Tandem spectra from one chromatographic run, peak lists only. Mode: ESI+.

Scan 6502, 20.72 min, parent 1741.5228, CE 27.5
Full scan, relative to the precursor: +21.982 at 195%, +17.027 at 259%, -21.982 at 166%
>50% at m/z 929.761, 930.761.
10-50% at m/z 625.520, 647.505.
<10% at m/z 217.204, 376.538, 448.946, 738.320, 834.745, 835.762.

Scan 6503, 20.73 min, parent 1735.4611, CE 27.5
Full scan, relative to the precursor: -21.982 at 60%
>50% at m/z 576.508, 577.517, 602.525, 603.531, 604.538, 903.747.
10-50% at m/z 575.506, 578.523, 601.522, 929.760.

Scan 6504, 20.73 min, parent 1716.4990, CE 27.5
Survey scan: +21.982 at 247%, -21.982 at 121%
>50% at m/z 601.522, 602.525, 603.531, 604.537, 903.742, 904.746, 905.763.
10-50% at m/z 570.550, 571.551, 605.542.

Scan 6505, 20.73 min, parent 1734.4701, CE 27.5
>50% at m/z 575.506, 576.509, 577.518, 601.521, 602.525, 603.532, 604.540.
10-50% at m/z 265.253, 578.523, 903.746.

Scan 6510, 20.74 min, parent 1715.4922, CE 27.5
>50% at m/z 601.520, 602.525, 603.533.
10-50% at m/z 265.253, 523.473, 570.550, 571.552, 604.540, 605.544, 903.744.

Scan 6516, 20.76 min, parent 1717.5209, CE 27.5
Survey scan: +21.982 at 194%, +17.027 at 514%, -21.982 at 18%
>50% at m/z 905.761, 906.763.
10-50% at m/z 601.521, 623.504, 834.759, 835.764.
<10% at m/z 602.528, 603.538, 624.513, 625.522.

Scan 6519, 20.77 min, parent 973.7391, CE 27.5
>50% at m/z 905.762.
10-50% at m/z 91.954, 623.504.
<10% at m/z 81.070, 91.947, 266.222, 309.212, 499.795, 603.535, 625.518.

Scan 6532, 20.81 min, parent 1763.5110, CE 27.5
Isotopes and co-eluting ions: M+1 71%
>50% at m/z 879.744, 905.760, 906.763.
10-50% at m/z 601.522, 623.503, 880.748.
<10% at m/z 597.487, 599.504, 624.506, 625.518.

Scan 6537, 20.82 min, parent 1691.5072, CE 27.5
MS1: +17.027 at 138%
>50% at m/z 879.744, 880.748.
10-50% at m/z 597.487, 623.501, 834.755, 835.760.
<10% at m/z 575.503, 592.530, 599.502, 601.524.

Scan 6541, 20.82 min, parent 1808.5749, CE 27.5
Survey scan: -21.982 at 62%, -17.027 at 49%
>50% at m/z 601.521, 603.537.
10-50% at m/z 265.254, 339.290, 577.519, 578.527, 602.528, 604.539, 627.532, 629.553.

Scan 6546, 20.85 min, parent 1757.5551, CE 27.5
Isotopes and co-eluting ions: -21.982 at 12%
>50% at m/z 601.521, 603.537.
10-50% at m/z 263.237, 575.506, 576.509, 577.521, 578.524, 599.506, 602.524, 604.540.

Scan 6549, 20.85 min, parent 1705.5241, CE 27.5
>50% at m/z 575.506, 577.521, 601.521.
10-50% at m/z 549.490, 551.506, 576.509, 578.524, 602.525, 603.537.
<10% at m/z 265.253.

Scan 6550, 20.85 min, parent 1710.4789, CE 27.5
>50% at m/z 853.729, 879.745, 880.749.
10-50% at m/z 575.505, 597.487, 623.504, 854.733, 905.759, 906.763.
<10% at m/z 599.503.

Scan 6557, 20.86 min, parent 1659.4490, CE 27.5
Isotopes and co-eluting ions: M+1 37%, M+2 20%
>50% at m/z 879.743, 880.748.
10-50% at m/z 597.491, 623.504, 801.693, 802.706, 827.717, 828.716, 853.725, 854.738.

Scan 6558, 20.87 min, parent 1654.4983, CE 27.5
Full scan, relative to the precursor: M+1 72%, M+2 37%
>50% at m/z 523.474, 575.507, 577.520.
10-50% at m/z 524.480, 549.490, 551.508, 576.510, 578.527, 601.524, 602.527.

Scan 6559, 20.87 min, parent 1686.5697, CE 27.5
>50% at m/z 570.548, 575.505, 577.521, 601.523, 854.736, 879.748, 880.748.
10-50% at m/z 828.721, 853.725, 881.754.

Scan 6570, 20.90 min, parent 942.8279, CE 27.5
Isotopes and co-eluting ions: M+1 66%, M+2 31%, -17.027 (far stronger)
>50% at m/z 91.952.
10-50% at m/z 264.270, 312.231, 564.240, 687.688.

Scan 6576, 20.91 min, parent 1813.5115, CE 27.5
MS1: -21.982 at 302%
>50% at m/z 602.531, 603.536, 604.541, 879.754, 905.759, 929.764, 930.768, 955.785, 956.785.
10-50% at m/z 605.547.

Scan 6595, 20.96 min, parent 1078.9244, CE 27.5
>50% at m/z 184.074.
10-50% at m/z 91.953, 264.269.
<10% at m/z 86.097, 90.949, 125.001, 185.078, 349.897, 410.472, 779.421.

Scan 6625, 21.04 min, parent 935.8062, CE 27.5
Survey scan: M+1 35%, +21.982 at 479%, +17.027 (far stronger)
>50% at m/z 81.070, 91.954, 95.086, 935.799.
10-50% at m/z 67.055, 71.086, 91.947, 97.102, 121.102, 341.283.

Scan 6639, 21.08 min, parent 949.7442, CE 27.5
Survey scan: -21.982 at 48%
>50% at m/z 881.760.
10-50% at m/z 577.522, 599.502, 625.517.
<10% at m/z 81.070, 91.950, 97.102, 97.973, 109.102, 603.537.

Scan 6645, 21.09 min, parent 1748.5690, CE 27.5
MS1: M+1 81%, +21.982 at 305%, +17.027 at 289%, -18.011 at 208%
>50% at m/z 264.960, 273.861, 565.960, 577.526, 582.984, 603.535, 1256.315.
10-50% at m/z 231.609, 281.042, 281.584.

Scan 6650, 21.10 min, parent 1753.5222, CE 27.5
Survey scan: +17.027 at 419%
>50% at m/z 881.762, 893.755, 919.775, 1441.326.
10-50% at m/z 126.926, 147.164, 169.486, 169.615, 497.432, 555.865.

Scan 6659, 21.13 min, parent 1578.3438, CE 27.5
>50% at m/z 881.760, 882.763.
10-50% at m/z 577.519, 599.505, 625.521.
<10% at m/z 578.523, 600.507, 603.538, 604.538, 626.521.

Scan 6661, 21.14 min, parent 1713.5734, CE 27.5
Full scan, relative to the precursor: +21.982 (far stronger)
>50% at m/z 577.520, 578.524, 579.529.
10-50% at m/z 551.507, 552.509, 580.534, 604.539, 605.547, 855.750, 881.762.

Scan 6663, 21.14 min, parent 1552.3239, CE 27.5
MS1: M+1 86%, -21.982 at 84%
>50% at m/z 855.744.
10-50% at m/z 577.522, 599.509.
<10% at m/z 264.128, 292.315, 551.504, 573.492, 578.529, 605.549, 719.591.

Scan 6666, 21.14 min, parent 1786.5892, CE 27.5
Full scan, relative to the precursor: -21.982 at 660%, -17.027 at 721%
>50% at m/z 577.522, 603.536.
10-50% at m/z 277.846, 339.288, 344.522, 375.336, 601.523, 605.547, 690.659, 1011.374.

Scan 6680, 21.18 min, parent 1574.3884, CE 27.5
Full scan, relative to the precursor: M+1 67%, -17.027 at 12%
>50% at m/z 577.521, 578.523, 603.536.
10-50% at m/z 604.542, 817.447, 965.637, 1004.862, 1148.701, 1457.796, 1505.570.

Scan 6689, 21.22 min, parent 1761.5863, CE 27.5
>50% at m/z 577.519, 603.538, 605.556.
10-50% at m/z 239.940, 578.523, 594.273, 601.522, 604.547, 934.559, 1041.930.

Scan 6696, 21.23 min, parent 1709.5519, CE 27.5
>50% at m/z 490.833, 506.365, 577.520, 698.246, 760.464.
10-50% at m/z 122.840, 267.686, 315.020, 405.934, 429.580.

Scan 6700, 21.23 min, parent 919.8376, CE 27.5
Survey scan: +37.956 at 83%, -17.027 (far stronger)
>50% at m/z 83.086, 91.949, 91.955, 619.560, 620.563.
10-50% at m/z 81.070, 196.841, 604.537, 765.470, 774.584.

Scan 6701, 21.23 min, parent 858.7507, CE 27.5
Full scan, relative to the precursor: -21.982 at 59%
>50% at m/z 91.948, 91.954, 858.742.
10-50% at m/z 317.072, 418.444.

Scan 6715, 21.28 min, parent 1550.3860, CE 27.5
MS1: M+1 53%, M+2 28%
>50% at m/z 577.520.
10-50% at m/z 155.030, 226.657, 240.369, 367.742, 432.320, 578.526, 603.539, 604.540, 1118.223.

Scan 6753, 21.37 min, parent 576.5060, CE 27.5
>50% at m/z 57.070, 67.055, 81.070, 91.952, 95.086, 109.102, 576.505.
10-50% at m/z 69.070, 71.086, 210.196.

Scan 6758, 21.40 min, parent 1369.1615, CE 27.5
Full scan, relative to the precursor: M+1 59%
>50% at m/z 327.230, 695.577, 696.580.
10-50% at m/z 328.234.
<10% at m/z 147.118, 161.134, 294.745, 327.270, 369.355, 370.356.

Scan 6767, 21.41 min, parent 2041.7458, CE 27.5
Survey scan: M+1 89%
>50% at m/z 695.577.
10-50% at m/z 327.230, 696.579.
<10% at m/z 328.235, 369.352, 370.355, 1315.251.

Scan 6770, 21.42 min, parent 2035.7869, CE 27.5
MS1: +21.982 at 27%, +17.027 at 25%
>50% at m/z 369.353.
10-50% at m/z 147.117, 161.133, 370.357, 501.926, 1481.803, 1842.996.
<10% at m/z 478.821, 529.126, 730.544.

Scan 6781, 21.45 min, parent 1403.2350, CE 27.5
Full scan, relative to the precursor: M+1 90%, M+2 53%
>50% at m/z 369.353, 383.369.
10-50% at m/z 147.117, 370.814, 384.866, 619.175, 707.325, 1043.490.

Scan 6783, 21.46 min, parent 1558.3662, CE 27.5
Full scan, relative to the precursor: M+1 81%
>50% at m/z 909.792, 935.811.
10-50% at m/z 625.519, 653.557, 883.769, 884.790, 1093.885, 1443.692, 1519.833.
<10% at m/z 226.864.

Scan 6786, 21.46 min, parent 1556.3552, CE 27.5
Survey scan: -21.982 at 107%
>50% at m/z 883.779.
10-50% at m/z 145.779, 151.815, 162.490, 192.830, 192.847, 281.746, 1101.332.

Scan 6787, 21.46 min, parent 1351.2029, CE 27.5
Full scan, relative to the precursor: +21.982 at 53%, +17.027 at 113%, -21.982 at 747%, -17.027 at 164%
>50% at m/z 93.888, 160.912, 369.351, 1000.095.

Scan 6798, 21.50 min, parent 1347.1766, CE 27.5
>50% at m/z 697.597, 698.594.
10-50% at m/z 329.247, 330.248, 501.199, 671.576, 896.033, 1303.440.

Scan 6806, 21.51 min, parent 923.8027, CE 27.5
>50% at m/z 91.951, 923.809.
10-50% at m/z 87.022, 230.951, 480.322, 779.426.

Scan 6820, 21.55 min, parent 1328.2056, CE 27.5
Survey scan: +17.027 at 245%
>50% at m/z 91.951.
10-50% at m/z 100.938, 167.966, 173.023, 179.857, 320.750, 369.354.

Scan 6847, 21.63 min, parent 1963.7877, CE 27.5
>50% at m/z 369.353.
10-50% at m/z 147.117, 161.133, 370.356.
<10% at m/z 135.117, 175.149, 189.164, 233.227, 243.211, 287.274.

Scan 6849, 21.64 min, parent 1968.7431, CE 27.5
>50% at m/z 671.576.
10-50% at m/z 303.230, 672.579.
<10% at m/z 304.235, 329.245, 369.352, 370.355, 697.592, 698.593.

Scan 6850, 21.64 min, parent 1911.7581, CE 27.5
>50% at m/z 369.353.
10-50% at m/z 370.356.
<10% at m/z 135.117, 147.117, 149.133, 161.133, 175.149, 215.180, 243.211, 259.243.

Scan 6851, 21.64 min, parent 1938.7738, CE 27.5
>50% at m/z 369.353.
10-50% at m/z 147.117, 370.356.
<10% at m/z 135.117, 149.133, 161.133, 175.149, 189.164, 203.180, 243.212.

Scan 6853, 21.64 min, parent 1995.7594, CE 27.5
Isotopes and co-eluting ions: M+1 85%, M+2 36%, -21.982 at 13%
>50% at m/z 671.577, 697.592.
10-50% at m/z 303.230, 329.246, 672.578, 698.596.
<10% at m/z 304.235, 330.251, 369.353, 370.356.

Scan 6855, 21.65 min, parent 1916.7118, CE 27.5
>50% at m/z 671.576.
10-50% at m/z 303.230, 672.579.
<10% at m/z 304.234, 369.353, 370.355, 697.592, 698.601.

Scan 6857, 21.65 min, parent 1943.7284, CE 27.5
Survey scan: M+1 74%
>50% at m/z 671.577, 697.591.
10-50% at m/z 303.230, 329.248, 369.353, 672.582, 698.600.
<10% at m/z 161.133, 370.358, 645.563.

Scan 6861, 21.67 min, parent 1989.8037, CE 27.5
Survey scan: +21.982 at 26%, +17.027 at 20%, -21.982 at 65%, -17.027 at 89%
>50% at m/z 369.353.
10-50% at m/z 161.133, 370.356.
<10% at m/z 147.118, 149.133, 175.148, 233.228, 243.212, 257.228, 259.244.

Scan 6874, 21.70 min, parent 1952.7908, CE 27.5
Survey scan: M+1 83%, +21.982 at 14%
>50% at m/z 369.353.
10-50% at m/z 147.117, 161.132, 370.357.
<10% at m/z 135.117, 175.148, 215.180, 243.211, 257.226, 383.370.

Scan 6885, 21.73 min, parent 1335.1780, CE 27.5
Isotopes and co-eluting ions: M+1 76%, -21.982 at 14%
>50% at m/z 303.229, 329.246, 671.577, 672.582, 685.588, 686.600, 697.593, 698.594.
10-50% at m/z 304.233, 1115.315.

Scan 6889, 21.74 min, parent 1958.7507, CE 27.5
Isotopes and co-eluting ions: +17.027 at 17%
>50% at m/z 671.576, 672.579.
10-50% at m/z 303.230, 369.353, 659.573, 673.590, 685.587, 697.593, 698.595, 1746.050.

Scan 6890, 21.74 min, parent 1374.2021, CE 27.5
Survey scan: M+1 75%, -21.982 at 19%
>50% at m/z 329.246, 697.592, 699.604.
10-50% at m/z 303.231, 397.383, 398.387, 489.877, 659.716, 698.590.
<10% at m/z 97.864.

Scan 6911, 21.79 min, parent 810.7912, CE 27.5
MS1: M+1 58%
>50% at m/z 57.071, 85.102, 91.949, 184.074.
10-50% at m/z 57.034, 71.086, 83.928, 106.056, 320.140, 701.743.

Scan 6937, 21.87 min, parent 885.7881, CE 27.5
>50% at m/z 91.954, 417.314, 885.779.
10-50% at m/z 69.070, 171.147, 174.052, 232.975.

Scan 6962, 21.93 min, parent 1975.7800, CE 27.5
>50% at m/z 673.592.
10-50% at m/z 305.246, 369.353, 370.355, 674.595.
<10% at m/z 147.117, 161.133, 243.211, 306.251, 371.358.

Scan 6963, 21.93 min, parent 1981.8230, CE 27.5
>50% at m/z 369.353, 370.356, 673.591.
10-50% at m/z 147.117, 161.133, 305.246, 312.289, 371.359, 680.636.
<10% at m/z 175.148.

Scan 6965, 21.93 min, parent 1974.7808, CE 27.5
>50% at m/z 369.352, 370.356, 673.592.
10-50% at m/z 147.117, 161.133, 305.246, 371.361.
<10% at m/z 175.148, 243.211, 372.364.

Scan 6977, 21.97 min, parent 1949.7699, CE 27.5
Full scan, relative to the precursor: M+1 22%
>50% at m/z 673.591.
10-50% at m/z 305.246, 369.353, 674.595.
<10% at m/z 147.117, 161.133, 306.249, 370.356, 371.358, 647.579.

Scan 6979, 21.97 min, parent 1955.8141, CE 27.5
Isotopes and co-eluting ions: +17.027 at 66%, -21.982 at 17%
>50% at m/z 673.591, 680.635.
10-50% at m/z 305.246, 312.290, 369.352, 370.356, 674.595, 681.637.
<10% at m/z 161.133, 647.573.

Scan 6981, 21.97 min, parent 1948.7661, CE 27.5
>50% at m/z 673.591.
10-50% at m/z 305.246, 369.353, 370.356, 371.360.
<10% at m/z 135.117, 147.117, 161.133, 175.149, 647.574.

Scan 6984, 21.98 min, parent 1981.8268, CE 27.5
>50% at m/z 673.591.
10-50% at m/z 305.246, 312.290, 369.352, 674.596, 680.635.
<10% at m/z 287.276, 370.356, 371.362, 681.643.

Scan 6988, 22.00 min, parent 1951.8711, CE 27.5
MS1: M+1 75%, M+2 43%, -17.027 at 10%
>50% at m/z 369.353.
10-50% at m/z 147.117, 161.133, 370.356, 673.591, 674.595.
<10% at m/z 135.117, 243.211, 305.246, 675.598.

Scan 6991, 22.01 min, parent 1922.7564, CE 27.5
>50% at m/z 673.591.
10-50% at m/z 279.230, 305.246, 369.352, 647.576, 674.595.
<10% at m/z 306.249, 370.356, 371.359, 648.581.

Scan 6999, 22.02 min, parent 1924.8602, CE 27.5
>50% at m/z 369.353, 673.591, 674.596.
10-50% at m/z 161.133, 279.230, 305.246, 647.576, 648.578, 675.601.
<10% at m/z 147.117.

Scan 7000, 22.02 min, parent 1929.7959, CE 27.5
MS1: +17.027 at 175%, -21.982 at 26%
>50% at m/z 680.635.
10-50% at m/z 312.291, 369.352, 370.356, 371.361, 647.572, 679.632.
<10% at m/z 161.133, 279.231, 1260.375.

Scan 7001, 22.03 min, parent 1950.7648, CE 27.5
>50% at m/z 369.353, 673.591, 674.595.
10-50% at m/z 161.133, 305.246, 675.598.
<10% at m/z 135.117, 147.117, 306.249, 370.357.

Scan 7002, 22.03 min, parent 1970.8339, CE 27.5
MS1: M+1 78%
>50% at m/z 369.352.
10-50% at m/z 161.133, 370.355, 680.637, 687.614.
<10% at m/z 147.117, 175.148, 243.211, 305.246, 312.291.

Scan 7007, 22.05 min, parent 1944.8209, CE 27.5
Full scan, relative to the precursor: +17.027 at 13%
>50% at m/z 369.353.
10-50% at m/z 147.117, 370.355.
<10% at m/z 135.117, 149.132, 161.133, 175.148, 243.212, 259.242, 680.634.

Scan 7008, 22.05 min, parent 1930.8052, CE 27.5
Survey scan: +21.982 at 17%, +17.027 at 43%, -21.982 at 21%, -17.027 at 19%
>50% at m/z 680.635.
10-50% at m/z 279.231, 312.290, 369.354, 647.575, 681.638.
<10% at m/z 370.356, 648.589, 1256.122, 1920.799.

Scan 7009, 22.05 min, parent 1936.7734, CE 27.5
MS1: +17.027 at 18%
>50% at m/z 305.246, 673.589, 687.608.
10-50% at m/z 279.231, 369.354, 370.356, 647.584, 661.595, 674.596, 688.611.

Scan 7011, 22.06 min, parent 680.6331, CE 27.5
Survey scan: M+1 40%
>50% at m/z 312.288, 680.633.
10-50% at m/z 91.949, 91.954, 147.117, 156.121, 369.352, 369.838, 376.004, 449.802.

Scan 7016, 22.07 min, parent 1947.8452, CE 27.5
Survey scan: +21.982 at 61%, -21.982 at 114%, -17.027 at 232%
>50% at m/z 369.352.
10-50% at m/z 135.117, 147.117, 161.133, 370.356, 371.363, 383.369, 397.385, 671.576.
<10% at m/z 149.133.

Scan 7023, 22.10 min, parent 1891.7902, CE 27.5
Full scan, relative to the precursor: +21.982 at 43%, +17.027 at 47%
>50% at m/z 369.353.
10-50% at m/z 370.358.
<10% at m/z 135.117, 147.117, 161.133, 189.165, 243.211, 369.398, 1512.546, 1851.163.

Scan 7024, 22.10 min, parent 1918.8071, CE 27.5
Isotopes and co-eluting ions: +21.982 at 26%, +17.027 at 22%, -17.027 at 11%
>50% at m/z 369.353.
10-50% at m/z 147.117, 161.133, 370.357.
<10% at m/z 135.117, 149.133, 175.149, 203.179, 243.212, 1566.031.

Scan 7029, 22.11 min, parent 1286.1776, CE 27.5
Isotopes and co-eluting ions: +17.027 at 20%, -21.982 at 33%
>50% at m/z 91.949, 91.955, 279.231, 647.569, 661.586.
10-50% at m/z 103.137, 166.797, 293.246, 369.351.

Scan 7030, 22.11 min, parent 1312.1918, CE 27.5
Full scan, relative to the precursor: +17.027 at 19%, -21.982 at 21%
>50% at m/z 91.954, 305.246, 673.589.
10-50% at m/z 91.948, 170.203, 211.875, 369.352, 370.355, 661.583, 687.611.

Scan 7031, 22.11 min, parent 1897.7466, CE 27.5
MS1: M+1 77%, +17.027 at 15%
>50% at m/z 647.575.
10-50% at m/z 227.778, 279.230, 370.356, 376.715, 433.475, 727.206, 771.835, 1178.092, 1281.035.

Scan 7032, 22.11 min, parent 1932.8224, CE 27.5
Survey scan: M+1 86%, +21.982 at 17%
>50% at m/z 369.353.
10-50% at m/z 147.117, 161.133, 312.293, 370.356, 680.635.
<10% at m/z 175.149, 233.226, 383.371, 843.529.

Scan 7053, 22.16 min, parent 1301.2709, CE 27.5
>50% at m/z 91.953, 369.353, 370.355.
10-50% at m/z 135.117, 279.231, 305.244, 375.249, 662.582, 674.597, 675.602.

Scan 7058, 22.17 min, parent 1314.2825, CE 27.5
>50% at m/z 369.351.
10-50% at m/z 91.949, 91.955, 147.118, 161.133, 305.249, 674.593, 675.604, 997.164, 1024.238.

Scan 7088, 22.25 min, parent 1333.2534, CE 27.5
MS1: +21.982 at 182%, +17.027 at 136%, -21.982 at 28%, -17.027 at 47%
>50% at m/z 260.223, 312.292, 315.762, 460.384, 796.637.

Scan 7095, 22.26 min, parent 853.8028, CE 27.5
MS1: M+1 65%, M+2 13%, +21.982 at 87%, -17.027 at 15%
>50% at m/z 91.952, 853.793.
10-50% at m/z 91.103, 100.891, 201.062, 339.332, 388.358, 394.815, 452.153.

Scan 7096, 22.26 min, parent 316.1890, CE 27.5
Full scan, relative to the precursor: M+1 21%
>50% at m/z 316.189.
<10% at m/z 62.029, 75.960, 91.949, 91.954, 256.264.

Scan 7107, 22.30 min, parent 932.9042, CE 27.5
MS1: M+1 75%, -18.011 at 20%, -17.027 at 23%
>50% at m/z 91.954.
10-50% at m/z 71.086, 244.728, 248.751, 790.518.

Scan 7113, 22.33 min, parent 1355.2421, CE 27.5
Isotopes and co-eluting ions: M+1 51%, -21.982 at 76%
>50% at m/z 333.277, 701.622, 702.622.
10-50% at m/z 98.965, 339.854, 1084.959, 1331.182, 1336.038.

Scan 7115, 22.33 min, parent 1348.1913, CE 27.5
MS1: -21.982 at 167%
>50% at m/z 695.575.
10-50% at m/z 327.230, 369.354, 409.480, 703.499, 771.419.
<10% at m/z 187.210, 235.965, 537.912, 637.289.

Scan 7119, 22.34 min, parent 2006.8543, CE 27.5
>50% at m/z 701.623.
10-50% at m/z 142.879, 182.881, 201.224, 243.377, 337.778, 383.758, 506.451, 675.605, 1498.672.

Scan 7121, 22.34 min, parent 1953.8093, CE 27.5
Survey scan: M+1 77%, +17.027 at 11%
>50% at m/z 448.251, 503.923, 647.582, 675.614, 979.795, 1103.969, 1575.830, 1691.367.

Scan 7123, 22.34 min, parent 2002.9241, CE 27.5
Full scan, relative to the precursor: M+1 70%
>50% at m/z 369.353, 695.577.
10-50% at m/z 327.231, 370.354, 458.695, 491.601, 625.694, 696.570, 1082.804, 1773.768.

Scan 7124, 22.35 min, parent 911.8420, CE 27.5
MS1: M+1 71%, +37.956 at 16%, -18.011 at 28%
>50% at m/z 91.954, 911.841.
10-50% at m/z 91.948, 161.974, 266.277, 394.840, 605.153, 683.639, 839.717, 847.689.

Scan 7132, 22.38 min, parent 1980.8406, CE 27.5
>50% at m/z 675.607.
10-50% at m/z 307.262, 369.353, 676.611.
<10% at m/z 308.263, 673.593, 674.597, 716.628, 1763.045, 1799.581.

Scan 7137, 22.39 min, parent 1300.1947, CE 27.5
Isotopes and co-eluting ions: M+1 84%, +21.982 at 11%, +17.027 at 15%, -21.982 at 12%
>50% at m/z 91.948, 91.955.
10-50% at m/z 224.205, 243.260, 832.374, 946.945, 958.896.

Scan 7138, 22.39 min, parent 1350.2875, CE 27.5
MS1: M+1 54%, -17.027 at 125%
>50% at m/z 369.352, 696.583, 697.579.
10-50% at m/z 161.133, 166.150, 327.231, 441.335, 463.810, 551.978, 583.373.

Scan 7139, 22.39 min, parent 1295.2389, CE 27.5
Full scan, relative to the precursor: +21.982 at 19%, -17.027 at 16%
>50% at m/z 369.353.
10-50% at m/z 91.948, 91.954, 102.857, 113.847, 161.133, 263.838, 484.531, 579.042, 1234.547.

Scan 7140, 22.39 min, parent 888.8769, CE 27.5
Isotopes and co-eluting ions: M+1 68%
>50% at m/z 69.070, 83.086, 91.953, 97.101.
10-50% at m/z 101.853, 589.602.

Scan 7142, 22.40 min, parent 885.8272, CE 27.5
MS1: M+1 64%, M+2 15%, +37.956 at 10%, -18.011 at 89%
>50% at m/z 91.949, 91.955, 885.831.
10-50% at m/z 93.037, 203.951, 232.272, 270.905, 560.505, 675.902, 759.377.

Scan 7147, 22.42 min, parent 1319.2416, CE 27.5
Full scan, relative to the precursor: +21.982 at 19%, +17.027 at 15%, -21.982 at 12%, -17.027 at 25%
>50% at m/z 91.950, 369.353.
10-50% at m/z 147.118, 161.132, 173.133, 237.132, 287.276, 591.757, 884.396.

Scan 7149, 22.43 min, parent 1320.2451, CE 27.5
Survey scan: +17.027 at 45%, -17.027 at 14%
>50% at m/z 91.952, 369.354.
10-50% at m/z 94.947, 147.118, 236.052, 248.128, 370.357, 460.484, 659.716, 1066.539.

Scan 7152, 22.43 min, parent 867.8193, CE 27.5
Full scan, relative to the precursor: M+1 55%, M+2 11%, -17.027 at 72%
>50% at m/z 91.954, 159.843, 867.812.
10-50% at m/z 91.949, 201.798, 493.329.

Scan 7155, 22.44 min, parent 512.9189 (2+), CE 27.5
>50% at m/z 91.952.
10-50% at m/z 79.799, 80.257, 142.169, 263.014, 263.435, 931.295, 993.357.

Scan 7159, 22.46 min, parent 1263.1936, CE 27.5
>50% at m/z 91.948, 91.954, 95.086, 107.086, 109.102, 121.102.
10-50% at m/z 93.071, 149.133, 227.985, 368.304.

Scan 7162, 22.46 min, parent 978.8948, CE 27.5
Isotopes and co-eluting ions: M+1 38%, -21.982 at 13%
>50% at m/z 978.899.
10-50% at m/z 81.070, 85.102, 91.954, 121.020, 445.482, 929.267.
<10% at m/z 68.898.

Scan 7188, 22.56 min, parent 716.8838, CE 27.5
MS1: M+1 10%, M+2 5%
>50% at m/z 91.953, 226.951.
10-50% at m/z 51.917, 223.760, 240.969, 335.324, 467.129, 467.405.

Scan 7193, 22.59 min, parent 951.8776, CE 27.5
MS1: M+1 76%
>50% at m/z 951.879.
10-50% at m/z 91.954, 292.127, 387.971, 461.546, 465.379, 482.719.
<10% at m/z 70.074.

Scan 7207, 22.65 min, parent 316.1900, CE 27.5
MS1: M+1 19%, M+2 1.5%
>50% at m/z 316.190.
<10% at m/z 50.937, 54.010, 91.926, 91.952, 185.002, 244.142, 256.264.

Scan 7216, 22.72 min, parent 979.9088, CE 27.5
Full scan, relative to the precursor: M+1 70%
>50% at m/z 979.909.
10-50% at m/z 83.086, 91.953, 173.952, 187.167, 196.029, 262.917, 278.006, 449.839, 731.143.

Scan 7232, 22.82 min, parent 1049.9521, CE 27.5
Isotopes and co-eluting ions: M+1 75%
>50% at m/z 91.952, 1049.957.
10-50% at m/z 126.892, 137.162, 428.131, 496.513, 858.792.

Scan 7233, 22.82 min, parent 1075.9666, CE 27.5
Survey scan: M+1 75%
>50% at m/z 1075.951.
10-50% at m/z 76.923, 91.950, 150.152, 203.926, 212.157, 393.672, 544.086, 597.489, 782.771.

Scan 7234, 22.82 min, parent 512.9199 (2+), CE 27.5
>50% at m/z 91.953, 217.493, 229.024, 240.969, 281.839, 335.487.
10-50% at m/z 73.866, 76.407, 91.343, 251.465.

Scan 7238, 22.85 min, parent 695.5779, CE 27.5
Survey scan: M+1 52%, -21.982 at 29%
>50% at m/z 91.948, 91.954, 327.231, 695.576.
10-50% at m/z 199.157, 238.744, 624.207, 628.615.

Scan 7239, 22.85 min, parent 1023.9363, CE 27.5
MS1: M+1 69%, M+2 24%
>50% at m/z 91.950, 1023.941.
10-50% at m/z 71.100, 245.300, 281.806, 408.043, 652.527.

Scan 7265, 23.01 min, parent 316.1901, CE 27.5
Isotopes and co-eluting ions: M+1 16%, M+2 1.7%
>50% at m/z 316.189.
<10% at m/z 91.951, 256.265, 259.121, 260.126.

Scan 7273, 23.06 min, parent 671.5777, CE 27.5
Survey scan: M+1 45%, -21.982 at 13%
>50% at m/z 91.952.
10-50% at m/z 66.243, 78.207, 79.151, 80.278, 122.590, 240.485, 406.514, 598.030.

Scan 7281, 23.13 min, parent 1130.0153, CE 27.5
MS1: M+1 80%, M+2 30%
>50% at m/z 91.953.
10-50% at m/z 91.947, 120.997, 141.845, 455.856, 776.845, 1044.870.

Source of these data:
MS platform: Thermo Q Exactive Orbitrap
Run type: pooled QC
Run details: material: Blood (plasma); chromatography: Reversed phase; Thermo Acclaim C30 (150 x 2.1mm,3um)
Data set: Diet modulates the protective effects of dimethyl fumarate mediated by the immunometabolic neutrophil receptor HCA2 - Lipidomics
